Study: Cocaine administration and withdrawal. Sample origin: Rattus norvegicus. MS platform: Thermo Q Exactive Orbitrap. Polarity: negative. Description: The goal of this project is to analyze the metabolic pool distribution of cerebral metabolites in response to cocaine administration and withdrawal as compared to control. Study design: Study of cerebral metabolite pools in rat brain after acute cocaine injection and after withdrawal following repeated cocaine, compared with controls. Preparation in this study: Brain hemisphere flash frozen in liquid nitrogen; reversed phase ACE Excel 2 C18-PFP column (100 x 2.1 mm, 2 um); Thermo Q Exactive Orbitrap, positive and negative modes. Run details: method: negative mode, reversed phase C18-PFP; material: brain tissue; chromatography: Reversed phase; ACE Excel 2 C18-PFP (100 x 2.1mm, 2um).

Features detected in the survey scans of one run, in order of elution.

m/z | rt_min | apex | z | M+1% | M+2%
881.5 | 5.25 | 1.2e4 | - | - | -
977.0 | 5.25 | 1.0e4 | - | - | -
582.1 | 5.25 | 1.0e4 | - | - | -
962.4 | 5.25 | 9.9e3 | - | - | -
750.4 | 5.25 | 9.5e3 | - | - | -
921.3 | 5.25 | 8.0e3 | - | - | -
570.0 | 5.25 | 7.1e3 | - | - | -
457.1 | 5.25 | 6.4e3 | - | - | -
805.3 | 5.25 | 6.2e3 | - | - | -
448.7 | 5.25 | 2.0e4 | - | - | -
365.2 | 5.25 | 1.9e4 | - | - | -
978.1 | 5.25 | 1.8e4 | - | - | -
446.6 | 5.25 | 1.8e4 | - | - | -
347.3 | 5.25 | 1.5e4 | - | - | -
919.2 | 5.25 | 1.3e4 | 1 | 60 | -
959.9 | 5.25 | 8.8e3 | - | - | -
686.5 | 5.25 | 8.3e3 | - | - | -
731.5 | 5.25 | 6.5e3 | - | - | -
321.2 | 5.26 | 2.6e4 | - | - | -
951.2 | 5.26 | 2.2e4 | - | - | -
957.1 | 5.26 | 1.9e4 | 1 | 84 | -
565.1 | 5.26 | 1.3e4 | - | - | -
452.2 | 5.26 | 1.2e4 | - | - | -
635.6 | 5.26 | 9.2e3 | - | - | -
426.2 | 5.26 | 9.0e3 | - | - | -
390.3 | 5.26 | 7.7e3 | - | - | -
843.1 | 5.26 | 7.3e3 | - | - | -
701.7 | 5.26 | 7.3e3 | 1 | 52 | -
489.4 | 5.26 | 6.5e3 | - | - | -
354.3 | 5.27 | 3.6e4 | - | - | -
359.3 | 5.27 | 3.0e4 | - | - | -
897.1 | 5.27 | 2.9e4 | - | - | -
425.3 | 5.27 | 1.8e4 | - | - | -
550.7 | 5.27 | 1.8e4 | - | - | -
978.6 | 5.27 | 1.6e4 | 1 | 96 | -
759.7 | 5.27 | 1.5e4 | - | - | -
567.4 | 5.27 | 1.2e4 | - | - | -
912.4 | 5.27 | 1.1e4 | - | - | -
605.3 | 5.27 | 9.6e3 | - | - | -
520.3 | 5.27 | 7.2e3 | - | - | -
